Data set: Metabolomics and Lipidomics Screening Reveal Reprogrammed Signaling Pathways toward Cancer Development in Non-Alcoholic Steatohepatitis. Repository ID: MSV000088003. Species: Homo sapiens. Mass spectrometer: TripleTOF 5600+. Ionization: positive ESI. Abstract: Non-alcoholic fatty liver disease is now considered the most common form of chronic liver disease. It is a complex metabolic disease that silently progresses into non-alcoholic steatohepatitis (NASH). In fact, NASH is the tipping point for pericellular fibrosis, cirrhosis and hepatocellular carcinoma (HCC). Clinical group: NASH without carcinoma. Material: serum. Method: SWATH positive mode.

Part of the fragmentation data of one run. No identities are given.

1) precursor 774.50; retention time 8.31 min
765.439	999
766.441	666
752.966	479
753.465	478
767.443	425
750.467	419
761.469	352
751.457	331
760.961	330
753.967	304
752.310	284
760.344	255
768.462	216
759.842	210
645.331	197
771.946	168
758.416	167
761.964	167
754.461	167
772.446	163
752.458	158
759.451	155
764.452	153
760.846	148
751.953	148
727.471	143
753.324	143
763.956	137
768.835	136
771.305	133
445.249	130
762.453	129
763.306	128
752.810	124
753.825	115
574.295	113

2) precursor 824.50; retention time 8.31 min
808.837	999
809.336	921
808.499	759
810.501	604
807.498	533
816.490	502
809.833	495
808.999	477
809.488	426
816.998	332
817.492	316
819.822	267
822.447	235
645.331	234
820.330	233
818.483	228
811.515	228
810.338	227
819.486	211
820.486	194
805.463	166
807.994	155
810.001	154
801.480	147
804.458	141
806.453	140
803.490	137
802.469	127
813.456	125
758.423	125
574.290	124
819.977	123
820.831	122

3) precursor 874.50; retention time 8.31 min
864.531	999
864.031	849
872.528	757
872.027	749
865.526	549
865.031	504
863.014	385
863.531	352
861.503	300
855.515	279
854.477	272
860.499	266
862.503	251
871.539	245
850.506	213
855.961	211
854.976	196
871.020	193
861.022	192
870.505	188
842.507	180
859.508	172
852.479	162
851.490	156
869.513	153
856.523	152
843.006	151
858.480	147
853.485	145
866.524	140
850.996	134
866.026	133

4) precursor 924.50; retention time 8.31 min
919.564	999
902.499	678
918.546	666
921.568	630
920.571	536
903.004	503
903.517	433
910.513	410
901.992	383
920.061	375
907.522	340
901.517	334
915.532	329
904.010	323
904.512	290
919.070	288
912.523	287
922.566	277
908.536	270
911.494	254
921.054	247
916.531	242
911.010	234
906.509	217
900.541	216
913.498	213
924.499	206
909.990	204
917.012	201
914.524	181
917.517	181
905.002	175

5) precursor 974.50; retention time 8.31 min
959.549	999
958.544	543
960.554	505
971.573	391
961.572	386
951.544	345
957.556	338
959.058	295
958.039	288
969.554	277
972.589	233
962.576	232
950.541	230
951.064	227
966.048	212
964.552	198
953.569	197
960.098	194
963.582	188
953.105	180
952.185	167
968.541	162
952.053	154
970.583	152
961.054	151
963.865	148
971.066	142
968.081	141
927.056	138
934.576	135
967.538	135
945.558	133
945.092	133
965.072	131

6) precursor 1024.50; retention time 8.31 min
527.327	999
1003.584	938
1017.607	657
1021.570	650
1004.581	646
1013.074	636
1022.568	577
1013.585	533
1000.604	522
1014.590	509
1019.612	476
1006.086	474
1001.074	471
1006.580	465
1020.532	461
1001.581	423
983.612	396
1018.623	393
1021.084	386
1014.077	377
1005.579	368
1005.095	367
1002.600	357
1008.596	350
528.325	350
1015.576	337
1002.077	333
984.115	323
983.105	316
1011.614	302
1012.587	295
1004.085	284
988.587	282
1007.566	261
975.100	257
980.165	256

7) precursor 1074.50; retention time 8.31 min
1070.605	999
1054.624	924
1056.596	526
1055.617	500
1071.625	464
1058.390	441
1072.633	398
1068.609	348
1061.629	347
1057.586	322
1062.608	317
1056.101	303
1059.408	293
1071.109	283
1060.647	262
1052.606	244
1053.618	227
1064.610	215
1058.620	210
1062.115	209
1063.581	198
1042.636	166
1069.616	162
1068.124	162
1058.038	142
1051.068	142
1039.134	141
1045.058	141
1072.134	138
1059.591	132
1074.500	131
1052.679	131
1045.626	130
1054.140	125
1057.098	125

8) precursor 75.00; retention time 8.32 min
59.050	999
69.045	183
61.035	145
60.054	128
53.002	102
60.990	86
70.063	80
53.997	44
51.022	43
58.068	43
55.054	41
57.067	35
72.043	34
54.042	29
53.039	29
60.081	27
73.065	25
65.041	24

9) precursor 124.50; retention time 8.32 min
118.086	999
58.065	442
59.049	313
59.072	217
119.084	186
121.028	178
70.066	173
122.097	130
72.080	121
114.090	116
77.038	106
69.071	103
55.055	101
91.054	98
84.042	97
73.064	95
65.037	90
93.063	90
110.036	77
61.036	70
60.051	68
81.054	66
86.095	66
108.082	61
116.065	58
86.059	57
120.087	54
115.053	53
84.961	51
79.054	50
107.054	48
106.068	48
97.050	46
67.054	46
56.049	42
116.101	41

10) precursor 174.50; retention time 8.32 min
162.113	999
149.023	769
135.045	422
133.066	350
163.040	257
121.029	251
137.094	248
120.081	243
158.098	232
170.109	226
81.069	225
86.096	222
107.049	219
84.959	215
147.104	210
172.113	207
132.094	206
159.077	204
115.056	204
70.065	200
105.070	195
161.078	192
105.033	178
171.080	169
93.064	168
160.115	165
110.064	165
117.064	165
152.069	160
89.056	159
148.038	159
118.068	153
59.048	146
73.065	144
156.099	143
91.054	140

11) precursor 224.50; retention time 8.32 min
149.024	999
205.159	911
159.067	554
165.058	344
211.144	333
220.184	319
91.056	309
177.051	305
207.170	302
222.118	278
93.069	274
129.066	271
177.130	267
221.184	255
167.109	241
219.177	240
206.159	228
161.097	224
214.102	223
121.032	210
203.144	204
133.101	199
146.061	185
119.049	178
141.001	176
121.064	174
119.089	172
145.103	167
209.155	166
69.071	163
128.063	151
173.081	151
215.155	147
77.039	147
179.082	147
105.071	142

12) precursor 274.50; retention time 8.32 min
149.025	999
150.029	139
180.022	118
205.087	77
117.058	77
222.033	76
267.981	58
265.984	53
224.032	48
223.972	46
86.060	44
225.970	44
121.029	36
133.087	35
182.020	32
265.190	32
57.070	29
180.141	26
161.098	25
201.048	25
143.074	24
258.191	23
176.109	22
260.193	22
120.080	21
221.151	21
124.079	21
152.027	21
89.059	20

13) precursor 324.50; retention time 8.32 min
273.126	999
315.133	598
86.060	445
274.122	340
287.140	281
173.133	258
299.706	253
124.076	216
255.119	211
316.136	205
150.093	195
317.124	195
258.186	180
301.144	175
319.153	170
228.106	165
305.152	156
281.104	154
291.091	153
311.209	153
261.147	149
227.121	144
202.124	140
176.108	130
199.171	126
241.106	121
319.063	120
245.133	118
235.144	111
201.122	111
300.206	107
152.073	104
182.082	102
117.069	97
269.132	96
112.896	95

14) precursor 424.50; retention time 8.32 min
416.254	999
417.260	254
394.278	162
405.765	150
415.264	130
147.048	105
376.261	99
365.204	99
406.262	94
86.060	92
206.156	83
396.757	79
418.263	75
405.175	72
409.187	72
399.262	66
419.255	64
398.249	62
420.277	60
221.081	57
395.277	56
412.214	54
261.160	54
397.256	53
411.724	52
150.093	49
133.089	49
409.763	47
131.079	45
412.768	43
89.059	42
177.114	41
297.090	41
400.263	41
418.765	41
422.208	40

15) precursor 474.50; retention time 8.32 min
409.228	999
147.049	832
462.277	697
467.233	440
410.231	321
191.076	294
463.278	250
145.069	220
461.297	198
468.236	155
341.022	147
367.180	142
103.022	128
411.226	124
148.050	122
189.097	111
459.288	107
235.101	105
445.123	97
464.279	96
429.087	94
279.128	83
460.291	79
452.292	75
461.796	72
445.284	70
149.047	56
221.087	55
369.125	55
465.292	55
453.220	53
454.287	51
466.292	49
342.020	48
469.233	47
394.274	44

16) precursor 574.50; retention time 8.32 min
564.358	999
547.333	934
569.316	782
565.361	700
548.335	418
133.086	354
566.363	259
570.320	243
177.113	228
89.059	149
565.856	125
505.339	120
571.336	97
549.340	94
563.381	86
572.357	80
487.326	73
221.139	71
556.347	68
567.358	66
503.306	65
561.321	63
309.189	61
265.165	58
571.856	46
572.861	38
562.337	37
353.218	37
134.090	36
459.281	35
178.116	34
550.343	33
556.851	31
232.167	31
506.340	31
175.097	29

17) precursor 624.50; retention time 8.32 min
598.395	999
616.407	902
617.413	562
599.399	511
258.185	201
513.344	200
618.415	166
428.291	135
600.400	129
343.238	104
261.160	103
173.132	96
620.893	87
621.392	78
601.356	72
287.176	72
604.354	70
235.144	69
514.343	60
610.186	59
619.404	58
259.190	54
605.359	53
346.211	51
614.387	49
429.295	42
587.332	42
602.357	40
209.129	37
355.069	36
613.378	35
611.193	35
372.229	34
457.279	33
176.107	33
150.092	32

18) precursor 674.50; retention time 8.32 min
654.366	999
655.372	388
656.372	189
616.408	113
657.382	88
598.396	72
667.419	64
668.407	62
650.403	61
641.899	51
642.397	49
655.735	40
656.074	35
669.375	35
617.410	34
652.387	33
660.395	32
658.387	31
651.405	30
638.420	29
670.378	28
599.396	26
653.390	26
659.399	25
667.925	23
672.374	23
664.396	22
649.896	22
650.743	22
666.388	21

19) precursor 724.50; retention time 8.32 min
709.466	999
710.467	536
712.413	284
721.428	275
705.427	265
645.337	239
711.457	217
713.417	210
624.413	206
697.427	196
705.933	181
722.423	167
697.932	166
700.435	154
706.414	131
574.292	130
714.410	130
716.411	130
284.202	120
445.253	112
708.421	106
539.360	103
698.425	99
704.429	97
707.419	95
701.430	90
454.305	89
625.416	87
699.439	87

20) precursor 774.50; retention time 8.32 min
765.435	999
766.444	477
750.465	466
751.463	296
767.449	292
753.470	291
752.968	266
760.967	224
761.467	208
753.967	172
752.315	171
752.462	149
768.454	146
760.350	140
754.456	127
758.426	125
772.445	124
759.842	123
753.327	123
645.337	119
751.953	109
761.964	109
752.807	102
764.452	95
727.474	94
760.846	91
762.469	90
574.295	89
753.828	86
771.329	83
771.947	83
760.470	82
445.255	75
754.343	75
768.852	74
759.448	72

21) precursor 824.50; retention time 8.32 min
808.835	999
809.336	857
808.496	768
810.511	657
808.997	617
807.491	606
816.491	569
816.994	542
809.504	530
809.841	493
817.495	458
811.506	381
818.484	244
819.820	227
820.483	227
804.470	212
820.821	206
645.329	205
807.987	187
810.000	186
815.495	185
805.462	171
820.329	168
800.467	167
819.486	163
801.455	162
803.483	156
810.337	151
799.491	147
817.991	145
758.416	144

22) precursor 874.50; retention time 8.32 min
864.531	999
864.034	807
872.534	761
872.032	707
865.031	634
865.514	631
871.528	355
862.491	330
863.032	303
855.484	288
863.519	284
856.510	274
859.509	271
860.504	266
871.027	265
861.497	251
854.482	235
850.506	208
836.519	198
874.512	191
869.497	186
866.041	176
870.518	169
862.007	156
851.025	144
855.028	143
855.991	139
854.962	134
858.469	132
838.490	131

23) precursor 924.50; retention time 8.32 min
919.565	999
920.575	769
918.561	704
921.566	617
920.064	600
905.545	423
903.511	375
903.011	370
902.004	363
921.067	330
911.515	312
922.565	308
908.543	289
901.527	282
904.024	276
906.517	274
902.519	261
913.542	251
904.531	250
912.530	248
916.523	236
909.542	232
919.063	228
917.523	225
910.546	208
910.991	193
909.997	187
905.036	187
912.046	184
907.574	184
897.566	180
915.539	176

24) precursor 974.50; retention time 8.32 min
959.548	999
958.530	858
957.537	710
960.540	657
951.066	494
951.533	445
958.035	442
961.545	432
971.569	417
950.536	391
954.072	365
952.540	328
959.037	313
965.537	309
972.579	303
963.575	291
955.548	284
966.544	281
953.546	280
953.045	280
964.540	276
921.567	263
956.521	253
950.064	251
943.068	245
965.088	243
966.023	238
958.854	235
967.038	215
942.565	214
968.530	211
956.990	210
934.059	207
947.546	203

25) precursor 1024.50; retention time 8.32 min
527.314	999
1003.560	988
983.596	981
1014.576	751
1022.588	683
975.103	649
1001.575	649
1013.602	643
1018.625	635
1014.080	595
1004.563	593
975.596	584
1005.584	573
1006.584	554
1013.086	546
1000.585	532
1007.595	494
982.586	470
1015.574	468
984.096	452
1006.063	438
1022.075	421
1019.239	410
994.598	405
1015.076	400
1005.085	389
984.609	384
1002.584	379
998.600	349
983.112	345
998.095	329
995.084	329
1010.547	322
1002.090	320
1016.088	310
976.616	305

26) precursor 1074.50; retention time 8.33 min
1058.408	999
1059.406	606
1070.618	360
1071.614	316
1055.633	303
1054.623	300
1060.401	249
1056.588	225
1069.608	218
1060.629	144
1068.602	141
1053.130	135
1072.611	129
1057.567	112
1053.645	112
1050.123	109
1062.144	107
1056.142	102
1062.621	97
1061.620	94
1052.622	94
1039.615	93
1065.604	92
1038.132	88
1069.131	86
1038.630	83
1070.104	76
1058.655	76
1061.141	76
1051.147	75
1054.290	73
1043.609	72
1048.633	72
1066.082	65
1018.595	64
1067.633	63

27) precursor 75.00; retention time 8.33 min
59.049	999
53.001	187
61.035	161
69.042	144
60.047	138
70.063	94
65.036	68
60.080	62
55.052	55
63.997	30
53.037	27
72.046	24
58.029	22
56.964	21

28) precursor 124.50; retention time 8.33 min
118.086	999
58.064	491
59.049	310
72.080	236
59.071	162
65.037	133
73.063	107
121.028	102
70.064	94
55.052	84
91.052	84
122.097	77
108.078	75
79.051	71
81.069	70
114.085	63
61.029	60
119.087	60
107.079	59
77.038	50
93.059	50
109.062	43
67.053	42
103.046	42
60.044	41
116.070	40
93.032	37
80.049	37
120.081	37
84.078	36
109.007	35
115.056	33
106.064	32
84.958	31
97.059	30
53.038	30

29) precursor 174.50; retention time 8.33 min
162.114	999
149.025	824
163.041	374
86.096	365
135.044	351
135.101	257
157.088	240
121.100	221
84.960	208
133.100	199
171.116	187
132.104	181
85.028	177
112.896	173
73.065	168
103.039	165
156.086	162
133.069	161
159.076	151
124.082	150
110.065	146
84.080	145
121.027	142
152.067	142
70.066	141
128.107	140
93.064	138
107.047	138
163.075	134
158.098	132
170.098	131
150.027	129
59.049	129
83.087	126
120.083	126
141.961	126

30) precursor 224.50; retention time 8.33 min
205.161	999
149.024	786
220.181	350
211.144	301
117.069	260
165.057	253
159.068	252
203.146	249
145.100	219
91.055	214
177.129	183
222.114	173
173.086	172
119.085	163
93.070	162
158.117	160
214.092	159
121.100	156
217.105	155
201.069	153
179.123	150
177.054	145
129.072	140
121.027	140
150.026	138
77.040	134
178.130	131
207.030	125
219.175	124
146.064	123
194.118	122
147.081	120
161.094	120
151.096	115
128.061	111
210.123	110

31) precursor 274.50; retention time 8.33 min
149.022	999
180.020	130
150.027	118
222.028	61
117.056	59
120.077	48
225.966	48
182.019	46
121.025	45
86.059	44
267.978	40
205.089	39
176.107	35
223.966	34
143.071	30
224.028	28
239.145	26
152.023	26
57.069	26
265.988	25
265.188	25
124.074	23
89.059	22
60.080	22
267.133	21
270.279	20

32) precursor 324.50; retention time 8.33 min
273.122	999
315.132	713
86.059	491
173.129	456
274.111	307
287.139	270
255.110	259
316.145	228
301.141	218
258.184	215
124.077	211
227.118	211
299.702	193
176.104	189
133.087	168
305.180	156
321.145	155
228.096	147
202.126	135
112.895	134
165.064	129
271.091	126
275.121	125
197.121	124
150.088	123
245.127	122
305.135	122
300.202	121
287.170	118
152.062	113
312.161	108
174.135	103
308.164	103
164.069	100
288.131	99
117.069	97

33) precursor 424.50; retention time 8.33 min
416.254	999
417.255	240
405.759	158
394.268	156
418.257	133
415.260	129
147.047	124
86.060	113
376.259	105
396.755	94
295.104	92
409.186	92
133.088	80
399.255	72
365.201	67
411.760	66
207.031	65
397.257	63
407.179	59
206.156	57
405.174	56
395.278	55
221.087	50
138.092	50
222.089	47
150.092	47
112.076	47
421.239	45
195.115	45
400.262	44
190.121	44
419.264	43
89.060	42
409.761	42
410.130	41
145.068	39

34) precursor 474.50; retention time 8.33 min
409.225	999
147.047	803
462.272	640
467.229	420
410.228	326
191.073	268
463.275	214
445.117	200
145.067	183
461.293	181
341.019	159
103.021	141
468.231	131
189.092	125
459.280	123
367.176	112
148.050	111
235.099	108
460.286	102
411.227	97
429.090	94
464.278	94
452.294	93
446.123	86
461.799	84
453.205	82
369.122	68
454.285	66
221.084	60
445.276	60
86.060	59
469.225	56
149.048	55
465.284	53
466.289	50
233.121	47

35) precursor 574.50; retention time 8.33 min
547.329	999
564.355	978
569.311	883
565.359	661
548.332	400
133.085	357
570.318	249
566.360	242
177.111	228
89.059	158
571.339	130
505.336	105
563.380	101
549.335	97
221.138	82
565.856	81
487.328	77
572.353	76
561.308	62
265.163	61
503.307	57
567.351	54
309.190	51
556.350	50
353.210	45
459.275	41
555.237	41
572.861	39
506.340	38
175.097	37
550.339	35
134.090	33
562.337	32
545.360	31
527.331	29
556.845	28

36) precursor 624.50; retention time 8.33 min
598.396	999
616.405	806
599.400	486
617.409	485
258.186	197
513.344	171
618.410	159
428.291	129
600.403	119
261.161	115
343.239	111
173.133	103
620.890	90
235.144	86
287.177	85
621.389	83
514.348	63
604.354	60
610.186	58
619.380	55
605.366	51
346.212	50
613.378	48
602.366	46
429.292	46
259.190	45
614.386	43
209.129	39
610.358	38
372.228	38
619.050	37
601.381	36
355.069	35
457.284	34
612.378	34
320.197	34

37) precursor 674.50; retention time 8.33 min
654.362	999
655.371	425
656.385	227
616.408	93
667.419	77
598.396	73
657.381	64
650.398	63
668.412	55
617.406	53
642.389	44
650.736	39
655.731	38
641.888	37
638.416	36
658.377	33
651.070	32
656.071	32
661.388	30
653.392	30
654.905	29
660.401	29
667.914	28
599.391	28
645.337	27
663.392	26
649.396	25
660.870	25

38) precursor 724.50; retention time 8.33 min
709.459	999
710.463	462
721.422	236
705.422	221
711.458	220
712.407	211
645.326	198
624.406	187
697.424	181
713.414	159
697.928	154
706.415	144
705.926	133
284.198	124
539.355	124
722.421	123
700.425	114
716.411	112
714.407	109
445.250	98
646.333	97
698.428	88
699.437	83
574.290	80
707.406	79
454.302	78
704.433	74
696.414	72
716.909	71

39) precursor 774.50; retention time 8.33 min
765.428	999
750.456	487
766.436	483
767.443	304
751.457	269
752.962	255
753.461	250
761.458	209
760.958	179
768.442	164
752.804	153
752.310	149
753.958	132
645.330	129
760.336	126
753.313	115
752.452	110
759.838	110
760.824	102
727.473	102
758.422	92
761.957	91
772.448	88
762.459	85
751.951	85
771.939	83
754.447	83
445.250	80
764.445	78
753.827	66
764.311	65
769.347	64
760.451	64
759.452	63
574.289	61
768.841	60

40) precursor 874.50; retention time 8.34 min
864.532	999
864.038	844
872.030	789
872.523	762
865.034	584
865.527	378
860.513	364
871.543	333
861.507	319
855.480	306
850.501	303
863.525	286
853.498	266
863.031	248
870.531	229
855.995	227
871.032	222
866.520	219
856.511	215
854.973	208
862.494	207
857.489	196
854.483	175
851.500	174
866.025	161
851.019	155
870.187	152
855.032	149
